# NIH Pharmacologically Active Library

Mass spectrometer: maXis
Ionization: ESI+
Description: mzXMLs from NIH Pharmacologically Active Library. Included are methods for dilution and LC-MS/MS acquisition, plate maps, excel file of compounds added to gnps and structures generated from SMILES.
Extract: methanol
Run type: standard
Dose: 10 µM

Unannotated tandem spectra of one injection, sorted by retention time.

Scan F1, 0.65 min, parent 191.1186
160.072 (Intensität 100) / 117.056 (Intensität 50) / 103.062 (Intensität 50) / 135.952 (Intensität 43) / 114.095 (Intensität 42) / 124.077 (Intensität 40) / 159.056 (Intensität 38) / 132.077 (Intensität 37) / 144.070 (Intensität 37) / 131.077 (Intensität 35) / 136.017 (Intensität 27) / 163.032 (Intensität 25) / 134.063 (Intensität 23) / 131.045 (Intensität 18) / 97.070 (Intensität 16) / 159.134 (Intensität 10)

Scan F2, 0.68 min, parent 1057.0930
943.999 (Intensität 100) / 136.076 (Intensität 41) / 1033.685 (Intensität 41) / 729.175 (Intensität 40) / 944.580 (Intensität 39) / 935.773 (Intensität 36) / 656.773 (Intensität 29) / 921.387 (Intensität 27) / 845.323 (Intensität 26) / 912.076 (Intensität 24) / 944.972 (Intensität 21) / 728.202 (Intensität 20) / 837.552 (Intensität 20) / 735.596 (Intensität 20) / 539.525 (Intensität 18) / 823.270 (Intensität 17) / 872.429 (Intensität 16) / 901.491 (Intensität 16) / 981.017 (Intensität 15) / 540.390 (Intensität 14) / 944.072 (Intensität 13) / 944.268 (Intensität 13) / 540.191 (Intensität 11) / 772.867 (Intensität 11) / 947.482 (Intensität 10) / 952.856 (Intensität 9) / 945.443 (Intensität 9) / 254.734 (Intensität 7) / 946.441 (Intensität 6)

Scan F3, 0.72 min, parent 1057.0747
944.004 (Intensität 100) / 273.157 (Intensität 53) / 738.936 (Intensität 48) / 922.010 (Intensität 48) / 136.073 (Intensität 47) / 956.652 (Intensität 39) / 725.611 (Intensität 37) / 944.972 (Intensität 35) / 543.815 (Intensität 31) / 922.052 (Intensität 31) / 137.071 (Intensität 29) / 559.819 (Intensität 29) / 945.014 (Intensität 23) / 608.924 (Intensität 17) / 950.603 (Intensität 17) / 904.111 (Intensität 14)

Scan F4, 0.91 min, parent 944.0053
943.994 (Intensität 100) / 329.246 (Intensität 51) / 609.548 (Intensität 48) / 652.125 (Intensität 43) / 606.245 (Intensität 39) / 575.854 (Intensität 34) / 618.757 (Intensität 34) / 595.944 (Intensität 33) / 480.936 (Intensität 26) / 520.777 (Intensität 20) / 726.324 (Intensität 18) / 190.103 (Intensität 16) / 647.669 (Intensität 16) / 859.923 (Intensität 15) / 174.993 (Intensität 10) / 743.103 (Intensität 5)

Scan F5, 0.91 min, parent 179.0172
101.000 (Intensität 100) / 135.121 (Intensität 54) / 140.957 (Intensität 46) / 164.061 (Intensität 41) / 152.951 (Intensität 37)

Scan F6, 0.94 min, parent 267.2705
160.072 (Intensität 100) / 177.970 (Intensität 38) / 115.044 (Intensität 34) / 225.046 (Intensität 30) / 133.067 (Intensität 29) / 132.082 (Intensität 27) / 179.874 (Intensität 22) / 142.077 (Intensität 19) / 241.140 (Intensität 4)

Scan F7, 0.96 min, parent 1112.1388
160.075 (Intensität 100) / 191.116 (Intensität 39) / 148.072 (Intensität 31) / 159.062 (Intensität 27) / 194.035 (Intensität 26) / 162.086 (Intensität 25) / 192.122 (Intensität 22) / 190.867 (Intensität 20) / 203.106 (Intensität 19) / 712.699 (Intensität 17) / 880.643 (Intensität 16) / 600.783 (Intensität 15) / 190.900 (Intensität 13) / 760.956 (Intensität 12)

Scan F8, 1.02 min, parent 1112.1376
160.076 (Intensität 100) / 191.114 (Intensität 62) / 192.112 (Intensität 23) / 161.079 (Intensität 22) / 191.079 (Intensität 21) / 779.339 (Intensität 21) / 702.787 (Intensität 21) / 149.075 (Intensität 20) / 855.446 (Intensität 20) / 977.312 (Intensität 19) / 90.923 (Intensität 18) / 133.067 (Intensität 18) / 148.073 (Intensität 18) / 607.663 (Intensität 14) / 271.282 (Intensität 14) / 108.920 (Intensität 13) / 920.131 (Intensität 13) / 904.824 (Intensität 11) / 730.988 (Intensität 10) / 912.029 (Intensität 10) / 910.112 (Intensität 7) / 192.175 (Intensität 5) / 799.020 (Intensität 5)

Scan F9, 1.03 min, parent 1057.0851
943.995 (Intensität 100) / 136.072 (Intensität 61) / 480.774 (Intensität 42) / 694.732 (Intensität 42) / 945.027 (Intensität 39) / 561.336 (Intensität 37) / 799.651 (Intensität 36) / 680.790 (Intensität 33) / 367.965 (Intensität 32) / 731.047 (Intensität 26) / 637.131 (Intensität 25) / 944.930 (Intensität 23) / 636.900 (Intensität 22) / 795.592 (Intensität 20)

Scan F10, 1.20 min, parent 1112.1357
160.074 (Intensität 100) / 148.074 (Intensität 33) / 191.119 (Intensität 28) / 85.020 (Intensität 22) / 664.708 (Intensität 19) / 192.109 (Intensität 15) / 163.014 (Intensität 12) / 915.391 (Intensität 10) / 783.750 (Intensität 10) / 510.711 (Intensität 9) / 666.721 (Intensität 8) / 855.748 (Intensität 8) / 878.547 (Intensität 8) / 931.814 (Intensität 8) / 760.917 (Intensität 7) / 164.165 (Intensität 6) / 165.937 (Intensität 5) / 51.919 (Intensität 3) / 178.151 (Intensität 3)

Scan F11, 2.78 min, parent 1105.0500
943.995 (Intensität 100) / 945.001 (Intensität 42) / 183.103 (Intensität 39) / 942.465 (Intensität 31) / 722.890 (Intensität 30) / 184.029 (Intensität 29) / 185.106 (Intensität 29) / 614.773 (Intensität 25) / 943.936 (Intensität 24) / 262.125 (Intensität 24) / 466.945 (Intensität 24) / 945.945 (Intensität 23) / 679.699 (Intensität 22) / 913.273 (Intensität 20) / 968.960 (Intensität 20) / 742.723 (Intensität 19) / 803.601 (Intensität 18) / 794.800 (Intensität 16) / 759.995 (Intensität 15) / 1005.973 (Intensität 13) / 930.120 (Intensität 8) / 952.740 (Intensität 8) / 954.775 (Intensität 8) / 949.849 (Intensität 6) / 450.085 (Intensität 3)

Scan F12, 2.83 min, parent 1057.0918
136.075 (Intensität 100) / 943.999 (Intensität 86) / 562.516 (Intensität 45) / 760.703 (Intensität 39) / 675.968 (Intensität 38) / 944.996 (Intensität 37) / 388.711 (Intensität 33) / 635.640 (Intensität 33) / 643.028 (Intensität 33) / 803.950 (Intensität 32) / 946.037 (Intensität 31) / 708.206 (Intensität 27) / 775.808 (Intensität 26) / 387.938 (Intensität 25) / 542.766 (Intensität 25) / 607.275 (Intensität 25) / 701.695 (Intensität 25) / 808.919 (Intensität 24) / 932.847 (Intensität 23) / 638.800 (Intensität 20) / 630.781 (Intensität 19) / 808.556 (Intensität 19) / 943.938 (Intensität 17) / 810.663 (Intensität 16) / 706.564 (Intensität 14) / 763.170 (Intensität 12) / 907.921 (Intensität 8) / 792.199 (Intensität 5)
